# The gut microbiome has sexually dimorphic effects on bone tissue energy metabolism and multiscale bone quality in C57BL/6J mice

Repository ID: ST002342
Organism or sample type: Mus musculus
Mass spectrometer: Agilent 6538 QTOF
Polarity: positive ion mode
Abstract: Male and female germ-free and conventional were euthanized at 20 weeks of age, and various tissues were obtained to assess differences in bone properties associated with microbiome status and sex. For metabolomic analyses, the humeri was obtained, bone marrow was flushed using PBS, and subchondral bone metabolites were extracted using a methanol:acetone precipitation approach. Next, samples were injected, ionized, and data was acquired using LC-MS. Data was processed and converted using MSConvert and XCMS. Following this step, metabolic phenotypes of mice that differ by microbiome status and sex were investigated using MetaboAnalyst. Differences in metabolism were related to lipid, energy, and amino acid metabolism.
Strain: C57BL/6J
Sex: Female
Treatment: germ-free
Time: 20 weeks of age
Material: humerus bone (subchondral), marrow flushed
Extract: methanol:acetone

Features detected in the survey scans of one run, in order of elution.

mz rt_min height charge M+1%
193.972 16.53 2.1e3 - -
126.957 16.53 1.7e3 - -
270.912 16.53 1.5e3 - -
282.902 16.53 1.3e3 - -
160.176 16.55 1.6e3 - -
126.965 16.55 1.4e3 - -
164.992 16.55 1.3e3 - -
267.113 16.55 1.2e3 - -
218.915 16.65 1.5e3 - -
105.008 16.65 1.2e3 - -
134.887 16.67 2.4e3 - -
102.940 16.67 2.3e3 - -
158.976 16.67 2.1e3 - -
111.011 16.67 1.2e3 - -
193.928 16.69 2.3e3 - -
224.904 16.69 1.3e3 - -
266.954 16.74 1.0e3 - -
99.998 16.78 2.6e3 - -
114.951 16.78 2.4e3 - -
193.923 16.78 2.0e3 - -
116.992 16.78 1.3e3 - -
297.164 16.78 1.3e3 - -
146.077 16.78 1.3e3 - -
217.103 16.80 4.1e3 - -
130.982 16.80 1.9e3 - -
178.024 16.80 1.0e3 - -
110.067 16.83 1.5e3 - -
110.056 16.83 1.5e3 - -
137.106 16.85 2.6e3 - -
120.949 16.85 1.5e3 - -
126.997 16.87 1.2e3 - -
102.127 16.89 1.5e3 - -
305.154 16.89 1.1e3 - -
194.879 16.89 9.3e2 - -
140.919 16.92 2.4e3 - -
126.961 16.92 1.7e3 - -
276.881 16.92 1.2e3 - -
246.900 16.94 2.1e3 - -
248.893 16.94 1.5e3 - -
1521.954 16.94 1.3e3 - -
158.976 16.96 2.0e3 - -
180.894 16.96 1.3e3 - -
107.006 16.99 2.8e3 - -
102.951 16.99 1.9e3 - -
214.136 16.99 1.7e3 - -
296.888 16.99 1.4e3 - -
218.915 17.01 1.4e3 - -
114.955 17.03 2.2e3 - -
136.980 17.03 1.1e3 - -
120.968 17.05 3.6e3 - -
161.977 17.08 2.3e3 - -
139.002 17.08 1.8e3 - -
132.899 17.08 1.8e3 - -
126.997 17.08 1.3e3 - -
158.972 17.12 2.7e3 - -
220.927 17.12 2.3e3 - -
105.940 17.12 1.9e3 - -
256.902 17.12 1.1e3 - -
130.982 17.14 2.3e3 - -
126.062 17.14 1.8e3 - -
301.134 17.17 1.9e3 - -
105.008 17.17 1.3e3 - -
266.954 17.17 8.4e2 - -
245.095 17.19 1.5e3 - -
102.923 17.19 1.2e3 - -
220.932 17.21 2.2e3 - -
141.953 17.24 3.8e3 - -
130.155 17.24 1.7e3 - -
215.119 17.24 1.7e3 - -
108.077 17.24 1.6e3 - -
158.959 17.24 1.2e3 - -
198.909 17.26 1.7e3 - -
110.956 17.26 9.8e2 - -
102.940 17.28 2.2e3 - -
143.991 17.30 1.8e3 - -
122.911 17.30 1.2e3 - -
193.928 17.33 2.6e3 - -
137.106 17.35 1.5e3 - -
193.972 17.37 1.9e3 - -
149.042 17.37 1.5e3 - -
141.957 17.39 3.7e3 - -
285.276 17.39 2.0e3 - -
160.176 17.39 1.3e3 - -
220.880 17.42 2.4e3 - -
176.986 17.42 1.0e3 - -
117.931 17.44 2.0e3 - -
106.047 17.44 1.9e3 - -
164.925 17.44 1.6e3 - -
295.188 17.44 1.5e3 - -
137.102 17.46 1.5e3 - -
288.918 17.46 1.4e3 - -
112.987 17.46 1.2e3 - -
183.971 17.49 2.8e3 - -
220.927 17.49 2.5e3 - -
120.949 17.49 2.0e3 - -
177.955 17.49 1.9e3 - -
158.946 17.49 1.2e3 - -
162.912 17.49 1.1e3 - -
161.981 17.51 2.3e3 - -
133.004 17.51 1.5e3 - -
218.915 17.51 1.5e3 - -
120.964 17.53 4.5e3 - -
138.097 17.53 3.5e3 - -
231.905 17.53 2.5e3 - -
270.912 17.53 1.7e3 - -
305.154 17.53 1.6e3 - -
243.936 17.53 1.3e3 - -
126.124 17.55 2.2e3 - -
296.882 17.55 2.0e3 - -
294.896 17.55 2.0e3 - -
239.234 17.55 1.4e3 - -
301.134 17.55 1.4e3 - -
305.148 17.55 1.4e3 - -
215.119 17.55 1.4e3 - -
168.946 17.58 2.1e3 - -
114.951 17.60 2.8e3 - -
140.919 17.60 2.3e3 - -
102.951 17.60 1.6e3 - -
102.923 17.60 1.4e3 - -
105.940 17.62 1.5e3 - -
272.850 17.62 1.2e3 - -
126.965 17.64 1.6e3 - -
168.951 17.69 2.5e3 - -
200.901 17.69 1.6e3 - -
126.997 17.69 1.2e3 - -
193.928 17.71 3.6e3 - -
226.901 17.71 2.7e3 - -
117.931 17.71 2.0e3 - -
139.002 17.71 2.0e3 - -
198.909 17.71 1.8e3 - -
130.978 17.71 1.7e3 - -
138.961 17.71 1.3e3 - -
141.957 17.73 4.5e3 - -
285.271 17.76 2.1e3 - -
245.095 17.76 1.3e3 - -
120.968 17.78 4.8e3 - -
236.851 17.78 2.2e3 - -
285.276 17.78 2.1e3 - -
158.959 17.78 1.6e3 - -
146.077 17.78 1.5e3 - -
244.915 17.80 3.8e3 - -
110.067 17.80 1.3e3 - -
100.939 17.83 2.7e3 - -
220.932 17.83 2.5e3 - -
132.099 17.83 1.5e3 - -
120.964 17.85 4.8e3 - -
147.028 17.87 3.3e3 - -
102.940 17.87 2.8e3 - -
353.263 17.87 2.5e3 - -
126.965 17.87 2.0e3 - -
137.106 17.87 1.7e3 - -
166.936 17.89 4.3e3 - -
105.940 17.89 1.8e3 - -
296.888 17.89 1.3e3 - -
102.007 17.89 1.2e3 - -
243.936 17.92 1.4e3 - -
183.971 17.94 2.6e3 - -
220.875 17.96 2.1e3 - -
114.914 17.96 1.8e3 - -
111.011 17.96 1.5e3 - -
217.097 18.01 4.5e3 - -
126.997 18.01 1.7e3 - -
120.949 18.03 2.2e3 - -
120.952 18.05 2.1e3 - -
143.995 18.05 2.1e3 - -
1559.910 18.05 1.4e3 - -
158.976 18.08 2.7e3 - -
297.164 18.08 1.2e3 - -
120.968 18.10 6.4e3 - -
126.062 18.10 1.4e3 - -
123.027 18.10 1.0e3 - -
266.954 18.12 1.4e3 - -
138.097 18.14 2.7e3 - -
177.955 18.17 1.8e3 - -
245.095 18.17 1.5e3 - -
111.011 18.21 1.5e3 - -
111.965 18.21 1.2e3 - -
130.978 18.26 2.7e3 - -
246.906 18.26 2.5e3 - -
246.900 18.26 2.5e3 - -
180.904 18.26 1.8e3 - -
110.970 18.28 1.1e3 - -
114.914 18.30 2.1e3 - -
117.931 18.35 2.6e3 - -
132.099 18.35 1.5e3 - -
295.188 18.35 1.2e3 - -
168.933 18.37 3.6e3 - -
220.927 18.39 3.0e3 - -
102.951 18.39 2.6e3 - -
146.077 18.39 1.6e3 - -
105.940 18.39 1.6e3 - -
285.271 18.42 2.6e3 - -
150.929 18.42 1.6e3 - -
144.990 18.42 1.5e3 - -
181.981 18.46 6.0e3 - -
139.002 18.46 2.7e3 - -
112.987 18.46 1.5e3 - -
381.291 18.46 1.1e3 - -
102.940 18.48 3.2e3 - -
106.062 18.48 1.3e3 - -
